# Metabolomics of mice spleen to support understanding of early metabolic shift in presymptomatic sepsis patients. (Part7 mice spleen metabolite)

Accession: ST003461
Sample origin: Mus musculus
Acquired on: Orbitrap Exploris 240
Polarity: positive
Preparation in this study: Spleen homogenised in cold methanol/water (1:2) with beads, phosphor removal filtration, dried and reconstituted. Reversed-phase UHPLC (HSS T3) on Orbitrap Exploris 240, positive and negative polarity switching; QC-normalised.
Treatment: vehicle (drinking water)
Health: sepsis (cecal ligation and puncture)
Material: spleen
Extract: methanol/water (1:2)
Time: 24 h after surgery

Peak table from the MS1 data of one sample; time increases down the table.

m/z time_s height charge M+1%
439.266 385 1.0e6 - -
121.065 385 9.6e5 - -
577.113 385 9.3e5 - -
583.351 385 8.7e5 3 98
576.712 385 7.6e5 - -
756.417 385 7.0e5 - -
131.049 385 6.9e5 - -
726.384 385 6.2e5 2 59
726.134 385 5.0e5 2 118
577.514 385 3.7e5 - -
734.618 385 3.3e5 - -
205.097 385 2.4e5 - -
306.145 385 1.5e6 - -
692.361 385 1.4e6 1 40
149.074 385 1.2e6 - -
301.119 385 9.6e5 - -
413.761 385 7.5e5 - -
279.137 385 6.9e5 - -
581.790 385 5.6e5 2 82
285.124 385 5.6e5 - -
492.246 385 2.5e5 - -
412.259 386 1.4e6 3 74
371.229 386 9.9e5 1 20
594.355 386 8.1e5 - -
402.233 386 7.8e5 - -
529.371 386 5.6e5 - -
366.202 386 4.9e5 - -
632.310 386 3.8e5 - -
653.318 386 3.2e5 - -
388.184 386 2.8e5 - -
326.207 386 2.5e5 - -
672.010 387 1.9e6 3 104
876.954 387 1.2e6 2 65
390.740 387 1.1e6 2 34
742.648 387 9.6e5 - -
876.704 387 8.3e5 2 129
504.509 387 6.5e5 - -
717.837 387 6.4e5 - -
347.171 387 5.1e5 - -
514.732 387 5.0e5 - -
512.594 387 4.9e5 - -
806.397 387 3.7e5 - -
410.261 387 3.0e5 - -
706.058 387 2.8e5 - -
480.261 387 2.4e5 - -
85.384 387 2.5e6 - -
724.393 387 2.3e6 2 50
724.643 387 2.1e6 - -
202.078 387 2.1e6 1 12
530.273 387 2.1e6 3 99
794.906 387 1.8e6 1 53
303.131 387 1.5e6 - -
724.141 387 1.4e6 - -
317.147 387 1.2e6 - -
742.395 387 8.8e5 2 88
256.116 387 8.0e5 - -
705.724 387 6.4e5 - -
579.715 387 6.1e5 - -
579.515 387 6.0e5 - -
763.398 387 5.4e5 1 46
203.086 387 5.4e5 - -
85.326 387 4.7e5 - -
647.115 387 3.9e5 - -
81.070 387 3.4e5 - -
202.180 387 3.4e5 - -
529.939 387 3.3e5 - -
580.117 387 3.0e5 - -
730.385 387 2.9e5 - -
702.166 387 2.8e5 - -
454.267 387 2.4e5 - -
554.330 388 2.2e6 1 28
596.834 388 1.9e6 2 44
596.584 388 1.8e6 2 67
652.854 388 1.3e6 2 85
644.340 388 1.2e6 2 78
316.223 388 9.6e5 - -
421.256 388 8.9e5 - -
334.140 388 8.0e5 - -
332.218 388 5.5e5 - -
600.824 388 4.5e5 - -
583.377 388 3.9e5 2 88
646.865 388 3.3e5 2 105
734.406 388 3.1e5 - -
583.584 388 3.0e5 - -
802.769 388 2.7e5 - -
567.290 389 1.4e6 3 94
513.275 389 6.4e5 2 55
324.156 389 6.3e5 - -
117.070 389 6.1e5 - -
346.137 389 5.6e5 - -
819.456 389 5.6e5 - -
564.314 389 3.5e5 - -
612.320 389 3.5e5 3 86
205.083 389 3.4e5 - -
664.304 389 2.9e5 - -
429.234 389 2.8e5 - -
940.744 389 2.6e5 - -
583.834 389 2.4e5 - -
314.090 389 2.5e6 - -
573.817 389 2.4e6 2 63
520.314 389 1.6e6 1 36
159.092 389 1.2e6 - -
185.128 389 7.3e5 - -
818.789 389 7.0e5 - -
595.663 389 5.9e5 3 102
610.312 389 4.8e5 - -
553.777 389 4.5e5 - -
391.693 389 4.4e5 - -
249.127 389 3.6e5 - -
170.060 389 3.5e5 - -
440.251 389 3.3e5 - -
685.717 389 3.2e5 3 123
636.860 389 2.6e5 - -
359.229 389 2.4e5 - -
458.309 390 2.1e6 1 22
538.269 390 1.2e6 - -
356.161 390 9.8e5 - -
559.672 390 8.0e5 3 100
748.134 390 7.8e5 2 53
316.127 390 7.3e5 - -
747.885 390 4.8e5 2 141
585.831 390 4.7e5 - -
848.810 390 4.6e5 3 92
597.882 390 4.2e5 - -
420.005 390 3.9e5 - -
910.831 390 3.6e5 - -
470.297 390 2.7e5 - -
227.175 391 2.5e6 1 12
646.034 391 1.8e6 3 80
373.281 391 1.3e6 - -
569.377 391 1.3e6 1 36
528.935 391 1.1e6 - -
776.102 391 8.3e5 - -
600.337 391 7.0e5 3 61
776.771 391 6.2e5 - -
421.212 391 6.1e5 - -
529.604 391 5.6e5 - -
438.551 391 5.1e5 - -
657.323 391 4.9e5 - -
632.931 391 4.7e5 - -
393.693 391 4.7e5 - -
794.413 391 4.6e5 - -
294.145 391 4.0e5 - -
674.404 391 3.8e5 2 79
792.900 391 3.6e5 - -
401.287 391 2.4e6 - -
309.145 391 1.6e6 - -
533.348 391 1.4e6 2 56
320.124 391 8.0e5 - -
790.661 391 7.9e5 2 52
540.282 391 7.2e5 - -
409.242 391 7.1e5 - -
424.753 391 6.3e5 - -
446.259 391 6.3e5 - -
823.460 391 5.5e5 3 115
790.410 391 5.4e5 2 127
472.800 391 5.3e5 2 40
632.730 391 5.2e5 - -
794.164 391 4.8e5 2 50
527.289 391 3.9e5 - -
799.782 391 2.9e5 3 112
792.783 391 2.8e5 - -
614.077 392 1.6e6 - -
166.086 392 1.0e6 - -
409.724 392 9.7e5 2 42
72.081 392 8.0e5 - -
618.349 392 7.1e5 - -
617.848 392 5.3e5 - -
302.207 392 5.2e5 - -
174.149 392 5.2e5 - -
530.305 392 5.0e5 - -
572.296 392 4.8e5 - -
665.846 392 4.3e5 2 78
666.097 392 4.0e5 3 105
495.293 392 3.9e5 - -
837.427 392 3.6e5 - -
888.128 392 3.3e5 - -
487.290 392 3.2e5 2 53
626.811 392 2.6e5 2 79
505.295 392 2.6e5 - -
837.176 392 2.4e5 2 78
457.245 392 2.4e5 - -
918.474 393 2.4e6 3 147
770.668 393 1.7e6 2 144
642.834 393 1.5e6 2 44
451.219 393 1.3e6 1 22
613.826 393 1.2e6 2 88
642.583 393 1.1e6 2 101
616.936 393 9.4e5 - -
818.098 393 7.1e5 3 163
694.851 393 6.6e5 - -
381.724 393 5.7e5 2 57
616.735 393 5.4e5 - -
617.337 393 5.0e5 - -
334.732 393 4.8e5 - -
717.705 393 4.0e5 3 115
614.578 393 3.8e5 - -
702.587 393 3.6e5 2 125
674.081 393 3.5e5 - -
528.683 393 3.3e5 - -
